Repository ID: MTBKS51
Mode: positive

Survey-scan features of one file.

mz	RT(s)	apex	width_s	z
284.301	989	7.1e1	8	-
406.351	989	7.1e1	5	-
706.526	989	6.9e1	5	-
402.304	989	5.9e1	4	-
400.394	989	5.2e1	7	-
356.326	989	5.0e1	11	-
637.512	989	4.8e1	4	-
459.367	989	1.6e2	6	-
515.434	989	1.6e2	25	-
500.422	989	1.4e2	24	-
677.672	989	9.7e1	9	-
448.322	989	8.6e1	4	-
428.418	989	8.4e1	13	-
687.664	989	7.2e1	8	-
587.522	990	1.9e2	4	-
629.577	990	1.5e2	3	-
426.402	990	1.3e2	3	-
471.372	990	1.1e2	24	-
389.294	990	9.8e1	24	-
685.639	990	8.9e1	10	-
405.318	990	8.4e1	5	-
485.496	990	8.4e1	10	-
699.634	990	7.4e1	5	-
612.661	990	7.0e1	5	-
423.366	990	1.8e2	9	-
688.672	990	1.5e2	11	1
663.654	990	1.3e2	8	-
659.625	990	1.3e2	7	-
714.568	990	9.2e1	6	-
708.662	990	9.1e1	8	-
417.326	990	7.0e1	11	-
418.346	990	5.8e1	10	-
343.307	990	5.3e1	5	-
627.543	991	1.6e2	15	-
473.386	991	1.6e2	14	-
705.523	991	1.4e2	8	-
584.607	991	1.4e2	5	-
702.550	991	1.4e2	11	-
458.380	991	8.5e1	4	-
721.509	991	7.9e1	5	-
679.694	991	7.5e1	8	-
378.315	991	6.8e1	5	-
661.497	991	1.5e2	6	-
599.523	991	1.5e2	5	-
641.569	991	1.4e2	7	-
540.443	991	1.3e2	13	-
677.680	991	1.0e2	7	-
413.386	991	8.2e1	18	-
693.702	991	6.9e1	14	-
698.626	992	1.5e2	17	-
625.646	992	1.2e2	6	-
403.309	992	1.0e2	7	-
687.653	992	9.1e1	12	-
706.709	992	8.6e1	8	-
689.523	992	6.7e1	6	-
715.566	992	5.7e1	4	-
654.596	992	1.8e2	12	-
658.520	992	1.6e2	4	-
369.325	992	8.6e1	7	-
429.329	992	8.1e1	12	-
691.698	992	7.1e1	4	-
730.718	992	6.1e1	5	-
571.605	992	4.4e1	7	-
998.885	992	4.1e1	5	-
643.590	993	1.5e2	17	-
422.380	993	1.4e2	8	-
617.465	993	1.4e2	3	-
682.624	993	1.3e2	11	-
712.630	993	1.2e2	5	-
702.687	993	1.1e2	7	-
443.349	993	1.1e2	5	-
724.659	993	8.0e1	8	-
431.336	993	7.8e1	4	-
591.315	993	7.6e1	3	-
483.375	993	7.6e1	6	-
749.555	993	7.2e1	6	-
543.574	993	6.2e1	7	-
717.707	993	6.0e1	10	-
291.258	993	5.1e1	11	-
390.308	993	4.8e1	14	-
652.671	993	1.8e2	24	-
473.379	993	1.6e2	7	-
629.572	993	1.6e2	5	-
487.399	993	1.5e2	3	-
426.410	993	1.2e2	5	-
412.393	993	1.1e2	9	-
583.485	993	1.1e2	3	-
539.431	993	9.2e1	3	-
667.564	993	8.4e1	5	-
832.630	993	6.8e1	10	-
338.345	993	6.2e1	9	-
793.587	993	6.2e1	4	-
925.273	993	5.9e1	8	-
404.327	993	5.4e1	4	-
760.586	993	5.3e1	4	-
439.396	994	1.6e2	5	-
446.372	994	1.2e2	6	-
675.660	994	1.1e2	9	-
500.526	994	8.8e1	6	-
428.425	994	7.8e1	3	-
686.529	994	6.3e1	8	-
689.536	994	6.3e1	4	-
663.487	994	5.9e1	2	-
667.687	994	5.8e1	4	-
416.325	994	4.2e1	4	-
598.530	994	1.9e2	6	-
645.612	994	1.7e2	17	-
570.592	994	1.4e2	3	-
651.654	994	1.2e2	11	-
354.305	994	8.7e1	4	-
732.740	994	4.9e1	6	-
371.332	994	4.5e1	3	-
700.196	995	1.6e2	4	1
624.205	995	9.9e1	9	-
639.535	995	9.8e1	15	-
710.646	995	9.7e1	11	-
732.729	995	5.5e1	7	-
705.715	995	4.8e1	5	-
557.465	995	1.8e2	7	-
513.521	995	1.2e2	15	-
584.614	995	9.2e1	4	-
625.204	995	7.3e1	4	-
614.179	996	1.2e2	5	-
394.346	996	1.1e2	12	-
730.709	996	7.0e1	7	-
837.621	996	5.3e1	5	-
663.662	996	1.2e2	5	-
696.642	996	1.2e2	8	-
704.702	996	1.2e2	21	-
456.460	996	1.0e2	3	-
587.453	996	8.6e1	5	-
612.653	996	7.9e1	9	-
626.202	996	5.6e1	4	-
513.422	997	1.5e2	11	-
498.408	997	1.3e2	5	-
703.556	997	8.8e1	8	-
616.458	997	6.3e1	3	-
601.551	997	1.6e2	5	-
486.401	997	1.5e2	5	-
540.450	997	1.3e2	6	-
555.459	997	1.2e2	2	-
421.361	997	1.1e2	3	-
702.537	997	9.9e1	3	-
716.693	997	9.9e1	6	-
726.662	997	9.8e1	4	-
442.356	997	7.4e1	5	-
733.558	997	5.4e1	7	-
545.485	998	1.5e2	7	-
420.365	998	1.1e2	17	-
746.571	998	8.5e1	5	-
719.704	998	5.0e1	4	-
379.310	998	2.0e2	102	-
517.449	998	1.9e2	17	-
419.351	998	1.3e2	5	-
513.527	998	1.2e2	9	-
570.600	998	1.2e2	4	-
706.712	998	9.2e1	10	-
431.339	998	8.2e1	10	-
406.355	998	8.1e1	3	-
694.719	998	7.1e1	4	-
773.596	998	4.4e1	6	-
692.701	999	1.0e2	9	-
511.397	999	8.2e1	13	-
428.417	999	7.2e1	6	-
414.403	999	6.3e1	19	-
750.537	999	6.3e1	2	-
423.368	1000	1.9e2	22	-
584.509	1000	1.9e2	4	-
488.418	1000	1.8e2	8	-
542.452	1000	1.8e2	7	-
571.479	1000	1.6e2	5	-
698.633	1000	1.6e2	11	-
367.306	1000	1.3e2	6	-
377.300	1000	1.2e2	13	-
798.593	1000	1.1e2	2	-
397.348	1000	1.1e2	38	-
443.342	1000	1.1e2	4	-
665.681	1000	8.7e1	10	-
533.377	1000	8.4e1	8	-
701.678	1000	6.6e1	16	-
790.593	1000	6.4e1	7	-
833.648	1000	5.4e1	7	-
261.153	1000	1.5e2	4	-
415.306	1000	1.3e2	27	-
456.448	1000	1.1e2	5	-
669.594	1000	1.0e2	4	-
663.475	1000	8.0e1	8	-
472.492	1000	6.7e1	11	-
485.494	1000	6.3e1	3	-
113.137	1000	5.8e1	2	-
783.579	1001	1.1e2	3	1
432.365	1001	8.8e1	11	-
575.432	1001	8.2e1	6	-
354.305	1001	7.9e1	4	-
583.478	1001	7.9e1	4	-
751.489	1001	7.5e1	6	-
365.299	1001	7.3e1	7	-
399.376	1001	5.0e1	5	-
390.311	1001	4.8e1	7	-
705.712	1001	4.7e1	3	-
